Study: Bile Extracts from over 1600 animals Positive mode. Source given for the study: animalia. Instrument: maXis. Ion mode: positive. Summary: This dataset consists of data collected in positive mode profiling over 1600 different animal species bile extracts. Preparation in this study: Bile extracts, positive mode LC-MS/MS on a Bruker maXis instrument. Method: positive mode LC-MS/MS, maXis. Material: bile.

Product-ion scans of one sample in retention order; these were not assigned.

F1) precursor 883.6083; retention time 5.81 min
**tall [over 50%]** 453.2953
**medium [10 to 50%]** 454.2989 455.3088
**short [up to 10%]** 397.3118 431.3209 399.3232 415.3150 433.3291 456.3143 457.3309 379.2941 398.3119

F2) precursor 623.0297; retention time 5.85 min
**tall [over 50%]** 540.0070 623.0342
**medium [10 to 50%]** 477.9905 455.9849 558.0138 393.9677 475.9946 413.9776 415.9740 331.9542 541.0044
**short [up to 10%]** 351.9602 599.3015 289.9453 287.9502 289.9288 349.9609 333.9495 559.0205 352.9433 353.9467 373.9619 371.9684 291.9377 125.9921 332.9339 539.8937 290.9287

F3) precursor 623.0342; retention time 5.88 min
**tall [over 50%]** 623.0298 540.0048
**medium [10 to 50%]** 477.9890 558.0178 475.9913 393.9685 455.9901 415.9764 413.9793 331.9508 541.0081 601.3183 289.9419
**short [up to 10%]** 351.9615 619.3128 478.9871 457.9914 287.9439 602.3199 583.2985 269.9356 291.9343 333.9364 125.9915 476.9933 245.9346 290.9295 311.9398

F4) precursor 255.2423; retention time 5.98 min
**tall [over 50%]** 130.1568
**short [up to 10%]** 121.1000 130.1201 145.1001 131.1600 95.0899 171.1171 156.1365 96.0866 123.1205 228.1828 173.0749 132.1641 107.0505 234.0594

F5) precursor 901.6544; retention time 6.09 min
**tall [over 50%]** 469.3264
**medium [10 to 50%]** 470.3308 455.3122 471.3384
**short [up to 10%]** 456.3136 411.3263 457.3196 467.3089

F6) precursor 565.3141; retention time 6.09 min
**tall [over 50%]** 485.3575
**medium [10 to 50%]** 486.3595 469.3640 487.3719
**short [up to 10%]** 486.2964 451.3514 488.3917

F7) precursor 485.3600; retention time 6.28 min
**tall [over 50%]** 485.3567
**medium [10 to 50%]** 483.3439
**short [up to 10%]** 465.3032 482.3274 189.1726 465.2823 173.1342 310.3152 201.1641 148.1201 95.0827 109.0967 203.1718 229.1869 257.2257 285.2681 305.1554 483.2490 471.2935 200.1558 253.1964 250.8924 257.1126 368.3285 167.0425 175.1360 185.1358 222.9833

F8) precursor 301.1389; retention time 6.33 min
**tall [over 50%]** 301.1364
**medium [10 to 50%]** 271.0855 215.0218 271.0570 167.0580
**short [up to 10%]** 155.0905 159.1144 149.0206 105.0700 147.0408 199.0410 217.0013 97.0300 211.1533 106.0667 254.0661 110.0917 145.0881 272.0858

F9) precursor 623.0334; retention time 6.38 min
**tall [over 50%]** 540.0054 623.0347 477.9908
**medium [10 to 50%]** 558.0195 393.9715 475.9940 455.9872 351.9597 413.9796 415.9709 541.0092 331.9558
**short [up to 10%]** 289.9435 269.9388 478.9891 557.9359 311.9469 395.9681 292.9212 457.9882 287.9496 352.9397 353.9521 329.9569 559.0229 204.9694 542.0203 560.0170

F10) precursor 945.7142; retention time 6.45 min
**tall [over 50%]** 483.3407 485.3572
**medium [10 to 50%]** 484.3439 486.3607
**short [up to 10%]** 481.3362 501.3482 487.3707 482.3370 427.3460

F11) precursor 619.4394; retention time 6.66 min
**tall [over 50%]** 540.0059 619.4398
**medium [10 to 50%]** 477.9890 475.9906 558.0072 455.9881 393.9597 331.9535 413.9743 415.9562
**short [up to 10%]** 541.0065 457.9836 287.9460 289.9444 269.9355 290.9319 349.9708 391.9736 351.9600 395.9698 245.9275 329.9600 559.0228 416.9685 373.9613 413.9214 478.9819 476.9846

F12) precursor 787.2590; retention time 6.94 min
**tall [over 50%]** 184.0725 405.1221
**medium [10 to 50%]** 406.1227
**short [up to 10%]** 185.0755
